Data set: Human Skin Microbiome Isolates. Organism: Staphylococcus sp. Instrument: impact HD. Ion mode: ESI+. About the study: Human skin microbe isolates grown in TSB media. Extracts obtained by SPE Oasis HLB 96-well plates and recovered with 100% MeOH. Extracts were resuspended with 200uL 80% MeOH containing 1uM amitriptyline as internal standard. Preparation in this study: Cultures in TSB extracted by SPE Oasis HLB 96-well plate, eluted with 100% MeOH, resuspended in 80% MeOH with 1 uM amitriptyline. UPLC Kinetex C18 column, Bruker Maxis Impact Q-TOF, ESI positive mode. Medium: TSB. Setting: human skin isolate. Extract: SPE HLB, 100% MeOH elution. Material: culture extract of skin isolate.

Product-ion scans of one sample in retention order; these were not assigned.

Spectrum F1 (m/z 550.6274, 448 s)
179.0467|2;
229.1368|5;
237.0981|3;
249.0979|2;
298.3341|4;
299.3373|4;
313.1698|5;
326.2019|3;
547.3531|3;
550.6286|100

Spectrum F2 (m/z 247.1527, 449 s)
83.0328|7;
107.0354|7;
124.0634|100;
125.0682|6;
148.0653|34;
165.0959|12

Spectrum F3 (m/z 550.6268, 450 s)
165.0302|2;
172.9593|2;
181.0648|2;
211.1265|3;
229.1392|4;
237.0934|3;
251.1171|2;
298.3341|6;
313.1614|2;
550.6270|100

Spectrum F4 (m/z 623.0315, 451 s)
393.9627|25;
413.9723|12;
415.9679|13;
455.9814|18;
475.9884|25;
477.9864|41;
540.0026|100;
541.0045|14;
558.0178|31;
623.0295|94

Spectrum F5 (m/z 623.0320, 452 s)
331.9467|17;
393.9625|22;
413.9726|14;
415.9676|12;
455.9843|20;
475.9911|28;
477.9856|44;
540.0048|100;
558.0165|34;
623.0324|94

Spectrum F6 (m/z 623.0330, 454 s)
331.9441|13;
393.9645|20;
413.9708|12;
415.9649|12;
455.9825|23;
475.9900|20;
477.9859|35;
540.0040|100;
558.0168|31;
623.0331|67

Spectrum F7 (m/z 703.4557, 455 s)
158.9439|15;
226.9372|17;
523.4683|12;
545.4534|14;
551.5020|24;
643.4366|11;
700.4193|20;
701.4244|17;
701.4872|8;
703.4556|100

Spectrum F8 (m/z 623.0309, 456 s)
331.9449|18;
393.9655|20;
415.9679|15;
455.9828|24;
475.9906|23;
477.9847|42;
540.0037|100;
541.0070|12;
558.0122|30;
623.0316|81

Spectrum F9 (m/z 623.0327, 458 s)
331.9447|15;
393.9640|20;
413.9705|21;
455.9829|28;
475.9911|29;
477.9859|41;
540.0029|100;
541.0107|15;
558.0142|41;
623.0304|90

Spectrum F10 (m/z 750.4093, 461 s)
88.0852|9;
198.9566|6;
216.9091|3;
226.9355|3;
693.3479|3;
709.3821|100;
710.3863|43;
711.3825|54;
712.3805|21;
713.3798|4

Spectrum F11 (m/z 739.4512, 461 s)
198.9570|81;
216.9702|13;
226.9389|8;
283.2518|10;
287.1860|8;
437.1882|6;
736.5181|8;
737.4108|7;
737.5026|6;
739.4531|100

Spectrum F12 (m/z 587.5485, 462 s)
179.0496|2;
216.9057|2;
255.2213|2;
379.2047|2;
519.2573|9;
520.2619|3;
579.9229|3;
585.3151|2;
585.4428|2;
587.5463|100

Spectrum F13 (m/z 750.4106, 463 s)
181.9803|3;
685.4403|5;
709.3843|100;
710.3881|57;
711.3840|56;
712.3843|23;
713.3862|5

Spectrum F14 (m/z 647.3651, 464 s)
90.9488|2;
147.0980|2;
200.9356|2;
226.9366|2;
347.1706|3;
441.2895|3;
442.2878|2;
645.4769|2;
645.5448|2;
647.3648|100

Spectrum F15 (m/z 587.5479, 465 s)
90.9497|4;
158.9446|3;
197.0576|2;
237.0948|2;
255.2213|3;
519.2540|17;
520.2548|6;
585.4705|4;
585.5287|3;
587.5478|100

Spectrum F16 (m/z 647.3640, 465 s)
104.9692|1;
147.0955|1;
291.0995|2;
347.1709|2;
441.2861|2;
644.6039|1;
645.3912|1;
645.4742|2;
645.5438|2;
647.3633|100

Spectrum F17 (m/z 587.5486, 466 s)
123.0173|2;
132.9662|2;
158.9494|3;
176.9951|3;
200.9347|3;
519.2620|14;
520.2617|6;
584.3879|3;
585.4750|4;
587.5487|100

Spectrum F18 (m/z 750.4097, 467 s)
88.0846|5;
709.3826|100;
710.3850|48;
711.3833|54;
712.3814|21;
713.3993|4

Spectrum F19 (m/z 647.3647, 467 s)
147.0938|3;
226.9340|2;
291.1009|2;
347.1666|4;
441.2867|3;
608.4128|2;
645.4148|2;
645.4988|3;
645.5497|1;
647.3648|100

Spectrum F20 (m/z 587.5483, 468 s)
90.9491|4;
104.9677|3;
176.9977|3;
209.9321|2;
235.1174|2;
519.2579|21;
520.2608|7;
585.4797|4;
585.5272|4;
587.5469|100

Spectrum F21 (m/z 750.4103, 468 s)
88.0847|4;
226.9381|3;
685.4443|3;
709.3823|100;
710.3860|47;
711.3831|60;
712.3841|19;
713.3861|4

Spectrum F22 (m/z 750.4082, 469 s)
685.4346|3;
693.3490|3;
709.3824|100;
710.3844|44;
711.3829|49;
712.3845|16;
713.3931|3

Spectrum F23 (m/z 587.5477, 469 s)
123.0181|3;
200.9341|4;
209.0650|2;
255.2170|3;
519.2595|18;
520.2614|8;
558.0098|2;
585.4267|2;
585.5325|4;
587.5483|100

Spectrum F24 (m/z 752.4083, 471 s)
709.3819|100;
710.3853|47;
711.3830|41;
712.3842|21;
713.3931|5

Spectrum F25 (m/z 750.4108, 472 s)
88.0861|4;
198.9561|4;
693.3504|3;
709.3823|100;
710.3868|52;
711.3816|57;
712.3832|27;
713.3876|4

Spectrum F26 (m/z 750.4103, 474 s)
709.3822|100;
710.3860|54;
711.3822|63;
712.3834|22;
713.3904|4

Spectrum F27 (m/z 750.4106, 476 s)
709.3829|100;
710.3869|49;
711.3824|57;
712.3834|21;
713.3934|3

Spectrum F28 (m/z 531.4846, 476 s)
90.9500|3;
123.0164|4;
137.0347|2;
158.9449|6;
177.0749|3;
181.0645|4;
269.1277|2;
529.3096|2;
529.4019|4;
531.4844|100

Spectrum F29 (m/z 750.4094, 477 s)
709.3835|100;
710.3847|46;
711.3819|55;
712.3838|20;
713.3873|3

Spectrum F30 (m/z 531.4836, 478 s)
90.9498|4;
124.9972|2;
132.9650|3;
158.9445|7;
176.0513|3;
226.9342|6;
529.2676|3;
529.4198|3;
529.4560|4;
531.4843|100
